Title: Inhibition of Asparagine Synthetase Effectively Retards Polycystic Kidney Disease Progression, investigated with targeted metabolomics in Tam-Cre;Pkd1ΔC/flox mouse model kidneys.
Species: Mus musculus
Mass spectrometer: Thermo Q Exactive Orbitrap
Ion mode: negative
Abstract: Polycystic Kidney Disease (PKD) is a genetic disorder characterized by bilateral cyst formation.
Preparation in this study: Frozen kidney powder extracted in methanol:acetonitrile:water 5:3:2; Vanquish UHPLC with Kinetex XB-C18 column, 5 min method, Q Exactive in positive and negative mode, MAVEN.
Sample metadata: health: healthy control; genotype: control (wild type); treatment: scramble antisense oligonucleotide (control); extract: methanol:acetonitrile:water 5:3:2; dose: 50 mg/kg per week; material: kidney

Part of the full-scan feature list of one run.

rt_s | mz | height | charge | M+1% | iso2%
191 | 229.072 | 1.0e5 | - | - | -
191 | 411.170 | 9.1e4 | - | - | -
191 | 243.087 | 8.9e4 | - | - | -
191 | 511.369 | 8.5e4 | - | - | -
191 | 395.293 | 7.7e4 | - | - | -
191 | 215.846 | 7.6e4 | - | - | -
191 | 212.979 | 6.6e4 | - | - | -
191 | 103.040 | 6.1e4 | - | - | -
191 | 114.020 | 5.9e4 | - | - | -
191 | 203.056 | 5.8e4 | - | - | -
192 | 219.852 | 6.3e4 | - | - | -
192 | 65.015 | 1.0e5 | - | - | -
192 | 389.286 | 8.0e4 | - | - | -
192 | 146.912 | 2.6e5 | - | - | -
193 | 160.937 | 5.6e5 | - | - | -
193 | 152.002 | 1.1e5 | - | - | -
193 | 403.289 | 1.0e5 | - | - | -
193 | 215.056 | 7.5e4 | - | - | -
193 | 279.127 | 6.5e4 | - | - | -
193 | 229.108 | 6.2e4 | - | - | -
193 | 701.594 | 1.8e5 | - | - | -
193 | 108.423 | 1.7e5 | - | - | -
193 | 133.992 | 5.9e4 | - | - | -
193 | 119.933 | 1.8e5 | - | - | -
193 | 313.079 | 1.7e5 | - | - | -
193 | 71.014 | 6.7e4 | - | - | -
194 | 645.130 | 9.6e4 | 1 | 54 | -
194 | 450.297 | 8.8e4 | - | - | -
194 | 287.994 | 8.4e4 | - | - | -
194 | 536.406 | 8.4e4 | - | - | -
194 | 157.087 | 8.1e4 | - | - | -
194 | 134.047 | 6.8e4 | - | - | -
194 | 599.544 | 3.3e5 | - | - | -
194 | 116.936 | 2.6e5 | - | - | -
194 | 243.087 | 8.1e4 | - | - | -
194 | 213.077 | 6.4e4 | - | - | -
194 | 404.328 | 6.0e4 | - | - | -
194 | 117.933 | 2.5e5 | - | - | -
194 | 431.356 | 9.0e4 | - | - | -
194 | 97.328 | 9.0e4 | - | - | -
194 | 134.897 | 7.8e4 | - | - | -
194 | 533.352 | 2.2e5 | - | - | -
194 | 805.578 | 8.4e4 | - | - | -
195 | 600.547 | 1.8e5 | - | - | -
195 | 120.931 | 5.9e4 | - | - | -
195 | 101.934 | 1.4e5 | - | - | -
195 | 241.108 | 6.5e4 | - | - | -
195 | 926.522 | 7.3e4 | - | - | -
195 | 75.009 | 9.5e4 | - | - | -
195 | 199.007 | 9.0e4 | - | - | -
195 | 98.939 | 6.3e4 | - | - | -
196 | 65.015 | 2.4e5 | - | - | -
196 | 389.332 | 8.7e4 | - | - | -
196 | 499.712 | 6.4e4 | - | - | -
196 | 119.933 | 2.6e5 | - | - | -
196 | 158.943 | 1.3e5 | - | - | -
196 | 309.174 | 1.0e5 | - | - | -
196 | 122.976 | 7.0e4 | - | - | -
196 | 887.566 | 7.4e5 | 1 | 59 | 22
196 | 83.025 | 3.6e5 | - | - | -
196 | 217.072 | 8.3e4 | - | - | -
196 | 534.354 | 7.9e4 | - | - | -
197 | 393.278 | 6.8e5 | 1 | 19 | 27
197 | 473.385 | 4.1e5 | 1 | 35 | -
197 | 389.326 | 2.3e5 | - | - | -
197 | 797.534 | 2.0e5 | - | - | -
197 | 591.321 | 1.7e5 | - | - | -
197 | 877.509 | 1.6e5 | - | - | -
197 | 433.332 | 1.4e5 | 1 | 32 | -
197 | 687.579 | 1.3e5 | - | - | -
197 | 820.562 | 1.1e5 | 1 | 47 | -
197 | 367.272 | 1.0e5 | - | - | -
197 | 817.534 | 9.8e4 | - | - | -
197 | 97.328 | 9.8e4 | - | - | -
197 | 486.273 | 9.7e4 | - | - | -
197 | 194.049 | 8.2e4 | - | - | -
197 | 66.010 | 8.0e4 | - | - | -
197 | 273.134 | 7.8e4 | - | - | -
197 | 287.114 | 7.7e4 | - | - | -
197 | 670.300 | 7.6e4 | - | - | -
197 | 243.124 | 7.1e4 | - | - | -
197 | 829.579 | 6.9e4 | - | - | -
197 | 273.075 | 6.7e4 | - | - | -
197 | 114.020 | 6.1e4 | - | - | -
197 | 369.268 | 6.1e4 | - | - | -
197 | 127.040 | 6.0e4 | - | - | -
197 | 214.859 | 7.5e5 | - | - | -
197 | 403.306 | 3.5e5 | 1 | 31 | -
197 | 171.139 | 9.1e4 | - | - | -
197 | 259.082 | 7.9e4 | - | - | -
197 | 443.242 | 6.8e4 | - | - | -
197 | 588.342 | 8.2e4 | - | - | -
197 | 536.406 | 6.4e4 | - | - | -
197 | 389.292 | 1.9e5 | - | - | -
197 | 397.254 | 6.8e4 | - | - | -
197 | 371.138 | 5.9e4 | - | - | -
198 | 157.886 | 6.6e4 | - | - | -
198 | 120.931 | 7.3e4 | - | - | -
198 | 401.141 | 6.7e4 | - | - | -
198 | 901.509 | 1.3e5 | - | - | -
